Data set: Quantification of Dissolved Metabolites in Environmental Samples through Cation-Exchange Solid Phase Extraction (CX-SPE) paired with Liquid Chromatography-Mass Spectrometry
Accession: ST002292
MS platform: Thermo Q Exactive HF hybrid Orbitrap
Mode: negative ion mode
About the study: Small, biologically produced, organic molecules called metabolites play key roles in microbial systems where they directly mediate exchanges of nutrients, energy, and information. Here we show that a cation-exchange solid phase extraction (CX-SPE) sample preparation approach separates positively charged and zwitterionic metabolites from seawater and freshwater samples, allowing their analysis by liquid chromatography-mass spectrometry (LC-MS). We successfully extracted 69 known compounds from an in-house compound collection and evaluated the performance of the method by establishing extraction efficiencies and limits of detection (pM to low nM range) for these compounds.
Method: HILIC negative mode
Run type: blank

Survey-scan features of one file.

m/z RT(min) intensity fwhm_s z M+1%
96.959 0.08 3.0e6 4 - -
88.003 0.08 2.4e6 4 - -
68.013 0.08 1.5e6 3 - -
69.008 0.08 8.1e5 4 - -
85.003 0.08 7.1e5 3 - -
99.019 0.08 6.1e5 3 - -
112.998 0.08 6.0e5 4 - -
87.019 0.08 4.2e5 5 - -
112.014 0.08 3.2e5 4 - -
73.016 0.09 3.7e6 4 - -
74.024 0.09 1.5e6 4 - -
65.997 0.09 1.4e6 4 - -
80.000 0.09 3.6e5 3 - -
61.987 0.13 9.5e6 7 - -
85.998 0.13 7.3e6 3 - -
135.944 0.13 4.2e6 5 1 3
66.009 0.13 1.2e6 4 - -
88.039 0.13 5.6e5 5 - -
122.035 0.13 3.2e5 8 - -
114.933 0.13 3.1e5 8 - -
116.927 0.14 6.7e6 6 - -
80.964 0.14 1.6e6 27 - -
194.905 0.14 8.9e5 5 - -
117.928 0.14 6.9e5 9 1 7
117.018 0.18 3.5e5 16 - -
61.987 0.24 3.1e6 23 - -
214.080 0.26 5.6e5 32 - -
61.001 0.26 5.1e5 33 - -
61.996 0.26 4.2e5 34 - -
65.013 0.27 2.0e6 22 - -
82.040 0.27 1.8e6 3 - -
107.043 0.27 1.1e6 7 - -
123.055 0.27 7.3e5 11 - -
186.078 0.27 6.8e5 11 1 12
82.029 0.27 6.6e5 13 - -
110.035 0.27 6.5e5 11 - -
111.055 0.27 4.6e5 11 - -
96.056 0.27 3.7e5 15 - -
108.019 0.27 3.4e5 5 - -
184.062 0.27 3.0e5 11 - -
73.028 0.36 3.0e5 166 - -
134.035 0.37 6.0e5 11 - -
86.024 0.37 5.7e5 72 - -
198.078 0.37 4.1e5 11 - -
138.066 0.37 4.1e5 6 - -
107.024 0.37 4.0e5 11 - -
135.067 0.37 3.9e5 11 - -
96.976 0.37 3.9e5 24 - -
189.078 0.37 3.6e5 11 - -
106.040 0.39 2.3e7 11 1 5
107.035 0.39 3.0e6 11 1 4
109.040 0.39 2.5e6 11 1 6
91.029 0.39 2.3e6 11 1 5
132.056 0.39 2.2e6 11 1 7
145.051 0.39 1.5e6 11 1 7
120.056 0.39 1.5e6 11 - -
82.040 0.39 1.4e6 8 - -
92.024 0.39 1.3e6 11 - -
121.051 0.39 1.3e6 11 - -
130.040 0.39 1.3e6 11 1 7
133.051 0.39 1.1e6 11 1 4
105.045 0.39 1.1e6 11 - -
131.035 0.39 9.2e5 14 - -
171.067 0.39 9.1e5 15 1 9
157.051 0.39 9.0e5 10 1 10
163.062 0.39 8.9e5 11 1 6
118.040 0.39 8.8e5 11 - -
136.051 0.39 8.5e5 11 - -
148.051 0.39 8.2e5 14 - -
159.067 0.39 7.7e5 11 1 9
147.067 0.39 7.4e5 11 1 8
150.067 0.39 7.0e5 11 1 7
122.035 0.39 5.5e5 11 - -
124.051 0.39 5.5e5 11 - -
172.062 0.39 5.0e5 11 - -
144.056 0.39 4.8e5 11 - -
175.062 0.39 4.8e5 11 - -
123.067 0.39 4.8e5 6 - -
95.024 0.39 4.7e5 11 - -
90.009 0.39 4.5e5 10 - -
177.078 0.39 4.5e5 15 - -
146.071 0.39 4.5e5 11 - -
162.067 0.39 4.5e5 11 - -
108.056 0.39 4.3e5 7 - -
162.078 0.39 4.1e5 11 - -
173.083 0.39 3.9e5 11 - -
66.009 0.39 3.9e5 7 - -
93.008 0.39 3.7e5 11 - -
121.040 0.39 3.6e5 11 - -
161.083 0.39 3.4e5 11 - -
134.071 0.39 3.4e5 11 - -
149.046 0.39 3.4e5 11 - -
116.024 0.39 3.4e5 14 - -
89.013 0.39 3.3e5 14 - -
202.073 0.39 3.2e5 11 - -
190.073 0.39 3.1e5 7 - -
61.987 0.65 2.6e6 11 - -
61.996 0.80 3.0e5 7 - -
96.976 0.87 3.7e5 8 - -
80.964 0.98 7.4e5 15 - -
